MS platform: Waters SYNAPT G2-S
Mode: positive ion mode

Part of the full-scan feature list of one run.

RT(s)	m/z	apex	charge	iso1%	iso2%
59	219.055	2.4e2	-	-	-
59	139.049	1.3e2	-	-	-
59	391.551	1.9e2	-	-	-
59	136.931	1.8e2	-	-	-
60	101.007	1.9e2	-	-	-
60	170.096	1.4e2	-	-	-
61	507.999	2.1e2	-	-	-
61	140.002	1.9e2	-	-	-
61	105.032	1.4e2	-	-	-
61	228.231	1.4e2	-	-	-
61	161.094	2.0e2	-	-	-
61	126.020	1.3e2	-	-	-
61	102.968	2.1e2	-	-	-
61	157.041	2.2e2	-	-	-
61	199.177	1.3e2	-	-	-
62	124.025	2.4e2	-	-	-
62	197.126	2.1e2	-	-	-
62	384.563	1.8e2	-	-	-
62	140.000	2.9e2	-	-	-
62	132.101	1.8e2	-	-	-
62	256.962	3.3e2	-	-	-
62	101.008	1.6e2	-	-	-
62	150.111	3.4e2	-	-	-
62	125.025	2.1e2	-	-	-
62	195.118	1.2e2	-	-	-
63	128.952	1.7e2	-	-	-
63	136.930	1.5e2	-	-	-
63	170.129	1.9e2	-	-	-
63	171.147	1.7e2	-	-	-
63	145.097	1.5e2	-	-	-
64	187.124	1.5e2	-	-	-
66	132.101	1.6e2	-	-	-
66	149.022	2.9e2	-	-	-
66	102.967	1.9e2	-	-	-
66	195.121	1.3e2	-	-	-
67	136.060	4.7e2	-	-	-
67	219.055	1.9e2	-	-	-
67	150.111	3.0e2	-	-	-
67	391.551	1.5e2	-	-	-
68	429.033	1.8e2	-	-	-
68	507.999	2.2e2	-	-	-
68	183.109	1.8e2	-	-	-
68	768.113	1.7e2	-	-	-
69	171.145	1.7e2	-	-	-
69	157.041	3.7e2	-	-	-
70	128.953	1.5e2	-	-	-
71	170.128	1.3e2	-	-	-
71	384.562	1.2e2	-	-	-
71	112.979	2.2e2	-	-	-
71	203.050	2.1e2	-	-	-
71	187.075	1.5e2	-	-	-
71	97.007	3.0e2	-	-	-
71	149.024	2.9e2	-	-	-
72	428.030	3.6e2	-	-	-
72	122.993	1.3e2	-	-	-
72	136.061	3.3e2	-	-	-
72	139.073	1.8e2	-	-	-
73	128.953	1.3e2	-	-	-
73	111.091	3.9e2	-	-	-
73	247.007	1.6e2	-	-	-
73	164.004	1.4e2	-	-	-
73	182.192	1.2e2	-	-	-
73	231.032	3.0e2	-	-	-
73	81.032	2.0e2	-	-	-
73	219.058	1.6e2	-	-	-
74	183.112	4.8e2	-	-	-
74	149.023	3.6e2	-	-	-
74	280.096	5.3e2	-	-	-
74	285.098	3.2e2	-	-	-
75	247.004	1.6e2	-	-	-
76	195.119	1.4e2	-	-	-
76	140.000	2.5e2	-	-	-
76	171.147	2.0e2	-	-	-
76	256.962	1.8e2	-	-	-
76	231.031	1.6e2	-	-	-
76	125.024	1.3e2	-	-	-
76	157.041	2.9e2	-	-	-
76	177.125	2.0e2	-	-	-
76	189.022	1.7e2	-	-	-
76	428.036	1.8e2	-	-	-
76	317.045	1.2e2	-	-	-
77	256.964	1.9e2	-	-	-
77	122.059	1.2e2	-	-	-
78	136.061	3.9e2	-	-	-
78	413.260	1.2e2	-	-	-
79	183.110	1.6e2	-	-	-
79	175.052	1.2e2	-	-	-
79	150.111	3.8e2	-	-	-
79	82.998	3.8e2	-	-	-
80	170.128	2.1e2	-	-	-
80	128.953	2.1e2	-	-	-
80	183.110	2.9e2	-	-	-
80	157.042	2.4e2	-	-	-
80	126.021	1.9e2	-	-	-
80	384.561	1.7e2	-	-	-
80	195.120	1.5e2	-	-	-
80	125.024	1.2e2	-	-	-
81	122.059	1.3e2	-	-	-
81	256.961	2.4e2	-	-	-
81	183.113	1.8e2	-	-	-
81	99.979	1.2e2	-	-	-
81	171.148	3.0e2	-	-	-
82	157.042	2.8e2	-	-	-
82	170.094	1.7e2	-	-	-
82	140.001	2.8e2	-	-	-
82	281.094	1.5e2	-	-	-
82	149.022	2.3e2	-	-	-
82	428.034	4.3e2	-	-	-
83	126.021	1.8e2	-	-	-
83	285.100	2.0e2	-	-	-
84	183.110	3.2e2	-	-	-
84	157.041	3.4e2	-	-	-
84	170.127	1.6e2	-	-	-
85	140.002	3.2e2	-	-	-
85	256.964	2.5e2	-	-	-
85	301.072	1.2e2	-	-	-
85	150.111	3.1e2	-	-	-
85	122.993	1.7e2	-	-	-
85	219.054	2.8e2	-	-	-
85	240.985	1.4e2	-	-	-
85	139.051	1.3e2	-	-	-
86	170.094	1.7e2	-	-	-
86	124.024	5.5e2	-	-	-
86	112.979	3.3e2	-	-	-
87	256.962	4.1e2	-	-	-
87	122.059	1.5e2	-	-	-
87	197.126	2.1e2	-	-	-
88	214.952	1.9e2	-	-	-
88	112.979	2.0e2	-	-	-
88	101.007	1.2e2	-	-	-
88	165.005	3.8e2	-	-	-
88	194.118	2.3e2	-	-	-
88	285.099	1.4e2	-	-	-
89	140.002	2.6e2	-	-	-
89	280.089	1.6e2	-	-	-
89	128.952	2.6e2	-	-	-
89	183.111	2.2e2	-	-	-
91	240.985	1.3e2	-	-	-
92	126.021	1.2e2	-	-	-
92	111.091	1.6e2	-	-	-
93	136.930	2.1e2	-	-	-
93	125.025	1.9e2	-	-	-
93	256.962	5.1e2	-	-	-
93	177.126	2.2e2	-	-	-
94	187.124	1.5e2	-	-	-
94	136.060	3.3e2	-	-	-
94	82.997	3.2e2	-	-	-
94	126.021	1.7e2	-	-	-
94	183.112	2.6e2	-	-	-
94	161.097	2.4e2	-	-	-
94	111.091	1.9e2	-	-	-
95	214.953	2.7e2	-	-	-
95	428.030	2.9e2	-	-	-
96	83.998	2.0e2	-	-	-
96	140.001	3.0e2	-	-	-
96	338.965	2.2e2	-	-	-
96	121.040	1.9e2	-	-	-
97	132.101	2.5e2	-	-	-
97	102.968	1.8e2	-	-	-
97	428.033	3.8e2	-	-	-
98	149.023	2.3e2	-	-	-
98	183.112	3.1e2	-	-	-
98	161.095	2.1e2	-	-	-
98	768.113	1.2e2	-	-	-
98	136.930	1.3e2	-	-	-
99	132.100	1.6e2	-	-	-
99	177.125	1.4e2	-	-	-
99	197.126	2.0e2	-	-	-
99	156.076	1.5e2	-	-	-
99	102.968	1.4e2	-	-	-
100	219.055	2.0e2	-	-	-
100	122.059	1.4e2	-	-	-
100	124.024	5.0e2	-	-	-
100	428.038	1.4e2	-	-	-
100	171.148	1.9e2	-	-	-
100	157.042	2.6e2	-	-	-
100	82.997	2.4e2	-	-	-
100	101.007	1.5e2	-	-	-
101	301.072	1.5e2	-	-	-
101	136.061	3.0e2	-	-	-
101	149.023	2.6e2	-	-	-
102	165.003	2.2e2	-	-	-
102	255.977	1.2e2	-	-	-
102	121.039	2.0e2	-	-	-
102	111.091	2.1e2	-	-	-
102	161.095	1.4e2	-	-	-
104	128.956	1.2e2	-	-	-
104	183.113	1.6e2	-	-	-
104	126.021	2.1e2	-	-	-
104	384.562	2.2e2	-	-	-
105	177.125	1.7e2	-	-	-
105	170.096	1.5e2	-	-	-
105	150.113	2.4e2	-	-	-
105	214.953	1.9e2	-	-	-
105	136.930	1.6e2	-	-	-
105	219.055	1.8e2	-	-	-
105	172.941	1.3e2	-	-	-
106	124.023	4.9e2	-	-	-
106	143.019	1.3e2	-	-	-
107	195.121	1.4e2	-	-	-
107	99.978	1.2e2	-	-	-
107	101.008	1.6e2	-	-	-
107	105.033	1.8e2	-	-	-
108	125.024	1.3e2	-	-	-
108	183.111	3.7e2	-	-	-
108	135.043	1.5e2	-	-	-
109	158.011	1.8e2	-	-	-
109	150.111	5.0e2	-	-	-
109	194.116	5.1e2	-	-	-
109	102.968	1.5e2	-	-	-
109	428.033	3.3e2	-	-	-
109	177.126	1.8e2	-	-	-
109	82.997	4.3e2	-	-	-
109	197.125	1.8e2	-	-	-
110	256.960	3.8e2	-	-	-
110	125.025	1.7e2	-	-	-
110	338.960	1.3e2	-	-	-
110	195.120	1.6e2	-	-	-
111	171.148	2.3e2	-	-	-
112	122.060	1.3e2	-	-	-
112	101.008	1.2e2	-	-	-
112	150.113	2.2e2	-	-	-
112	161.096	1.6e2	-	-	-
112	240.984	1.6e2	-	-	-
112	124.023	5.3e2	-	-	-
112	165.002	1.5e2	-	-	-
113	187.124	1.3e2	-	-	-
113	140.000	3.1e2	-	-	-
113	136.062	2.8e2	-	-	-
113	171.147	3.3e2	-	-	-
113	149.021	2.7e2	-	-	-
113	111.091	1.7e2	-	-	-
113	161.092	1.4e2	-	-	-
113	177.127	1.8e2	-	-	-
113	428.036	2.0e2	-	-	-
114	159.057	2.1e2	-	-	-
114	140.004	2.0e2	-	-	-
114	165.003	1.4e2	-	-	-
114	161.095	1.3e2	-	-	-
114	281.097	1.2e2	-	-	-
115	82.997	4.7e2	-	-	-
115	149.022	2.8e2	-	-	-
115	240.986	2.0e2	-	-	-
115	413.261	1.8e2	-	-	-
117	768.114	1.8e2	-	-	-
117	183.111	3.1e2	-	-	-
117	136.931	1.5e2	-	-	-
117	165.006	1.4e2	-	-	-
117	199.178	1.2e2	-	-	-
117	128.953	2.7e2	-	-	-
117	301.073	2.1e2	-	-	-
117	84.995	1.5e2	-	-	-
117	187.142	1.3e2	-	-	-
117	124.024	4.9e2	-	-	-
117	384.559	1.7e2	-	-	-
117	338.964	1.3e2	-	-	-
118	102.968	1.4e2	-	-	-
118	126.021	1.4e2	-	-	-
119	149.023	2.9e2	-	-	-
119	158.995	1.6e2	-	-	-
119	125.024	1.5e2	-	-	-
119	150.112	4.5e2	-	-	-
119	157.042	1.8e2	-	-	-
119	172.944	1.4e2	-	-	-
119	132.101	1.9e2	-	-	-
119	240.983	1.8e2	-	-	-
119	214.951	2.1e2	-	-	-
120	122.059	1.5e2	-	-	-
121	101.007	1.9e2	-	-	-
121	130.932	1.7e2	-	-	-
121	99.978	1.3e2	-	-	-
121	136.061	3.3e2	-	-	-
121	240.985	2.4e2	-	-	-
121	136.930	1.7e2	-	-	-
121	150.113	3.2e2	-	-	-
121	142.034	1.7e2	-	-	-
121	194.112	2.4e2	-	-	-
122	428.028	3.0e2	-	-	-
122	128.954	2.1e2	-	-	-
122	126.020	1.5e2	-	-	-
123	170.125	1.3e2	-	-	-
123	428.034	3.7e2	-	-	-
124	171.148	1.9e2	-	-	-
124	172.943	2.0e2	-	-	-
124	429.037	1.4e2	-	-	-
124	161.094	1.9e2	-	-	-
125	177.125	2.5e2	-	-	-
125	240.984	2.1e2	-	-	-
125	507.994	1.6e2	-	-	-
125	125.025	2.4e2	-	-	-
126	82.997	4.5e2	-	-	-
126	240.988	1.5e2	-	-	-
126	170.095	1.5e2	-	-	-
126	149.023	3.0e2	-	-	-
126	183.109	2.6e2	-	-	-
127	150.110	5.5e2	-	-	-
127	165.003	1.4e2	-	-	-
127	133.064	1.4e2	-	-	-
127	83.998	1.3e2	-	-	-
127	219.054	1.5e2	-	-	-
127	158.011	1.2e2	-	-	-
128	125.024	2.4e2	-	-	-
128	101.008	1.8e2	-	-	-
128	102.967	1.4e2	-	-	-
129	105.034	1.2e2	-	-	-
129	132.101	1.5e2	-	-	-
129	170.129	1.4e2	-	-	-
130	301.074	1.5e2	-	-	-
130	70.065	1.5e2	-	-	-
130	199.178	1.3e2	-	-	-
131	143.018	1.3e2	-	-	-
131	124.025	5.5e2	-	-	-
131	84.995	1.8e2	-	-	-
131	99.978	1.3e2	-	-	-
131	140.001	3.3e2	-	-	-
131	158.012	1.4e2	-	-	-
131	240.983	2.1e2	-	-	-
132	428.032	4.8e2	1	9	-
132	170.127	1.7e2	-	-	-
132	82.998	4.7e2	-	-	-
132	150.110	2.1e2	-	-	-
132	768.102	1.2e2	-	-	-
132	111.091	2.2e2	-	-	-
132	154.932	1.4e2	-	-	-
133	172.942	1.7e2	-	-	-
133	132.101	1.6e2	-	-	-
134	183.110	2.2e2	-	-	-
134	194.115	5.6e2	-	-	-
134	140.003	2.8e2	-	-	-
134	150.109	2.1e2	-	-	-
134	171.148	2.6e2	-	-	-
135	177.125	1.6e2	-	-	-
135	140.002	2.4e2	-	-	-
135	128.953	2.5e2	-	-	-
135	161.094	2.3e2	-	-	-
135	338.965	2.2e2	-	-	-
135	150.111	3.9e2	-	-	-
135	126.020	2.2e2	-	-	-
135	768.120	1.8e2	-	-	-
136	83.998	2.2e2	-	-	-
136	140.000	2.9e2	-	-	-
136	122.058	1.2e2	-	-	-
136	428.028	2.1e2	-	-	-
136	187.124	1.8e2	-	-	-
136	183.112	3.6e2	-	-	-
137	384.560	1.8e2	-	-	-
137	101.008	1.5e2	-	-	-
137	177.127	1.4e2	-	-	-
137	199.179	1.5e2	-	-	-
138	161.093	1.5e2	-	-	-
138	124.024	5.4e2	-	-	-
138	240.984	2.8e2	-	-	-
138	170.128	1.7e2	-	-	-
138	219.055	1.4e2	-	-	-
139	428.032	2.7e2	-	-	-
139	158.012	1.2e2	-	-	-
139	70.065	1.2e2	-	-	-
139	172.942	1.5e2	-	-	-
139	195.119	1.5e2	-	-	-
139	83.998	1.2e2	-	-	-
139	338.966	1.4e2	-	-	-
140	183.109	2.9e2	-	-	-
140	136.930	1.6e2	-	-	-
140	140.001	5.4e2	-	-	-
140	296.952	1.3e2	-	-	-
140	296.186	1.4e2	-	-	-
142	122.060	1.5e2	-	-	-
142	101.008	2.2e2	-	-	-
143	210.108	1.4e2	-	-	-
144	150.112	3.1e2	-	-	-
144	177.126	1.4e2	-	-	-
144	214.952	4.3e2	-	-	-
144	158.994	1.7e2	-	-	-
144	99.978	1.4e2	-	-	-
145	157.042	2.5e2	-	-	-
145	183.111	3.4e2	-	-	-
145	197.127	2.1e2	-	-	-
145	338.961	1.3e2	-	-	-
145	84.994	2.4e2	-	-	-
145	428.029	3.2e2	-	-	-
146	171.148	2.0e2	-	-	-
146	187.124	1.2e2	-	-	-
146	104.992	1.5e2	-	-	-
146	102.967	1.6e2	-	-	-
146	429.234	1.4e2	-	-	-
146	214.954	3.1e2	-	-	-
147	140.001	3.3e2	-	-	-
147	126.021	1.7e2	-	-	-
147	129.102	1.4e2	-	-	-
147	83.999	1.4e2	-	-	-
147	172.942	1.9e2	-	-	-
148	170.127	1.6e2	-	-	-
148	768.114	1.3e2	-	-	-
148	183.112	3.4e2	-	-	-
148	105.033	1.2e2	-	-	-
148	177.126	1.6e2	-	-	-
149	128.952	2.4e2	-	-	-
149	219.055	2.2e2	-	-	-
149	102.968	2.4e2	-	-	-
149	428.033	3.6e2	-	-	-
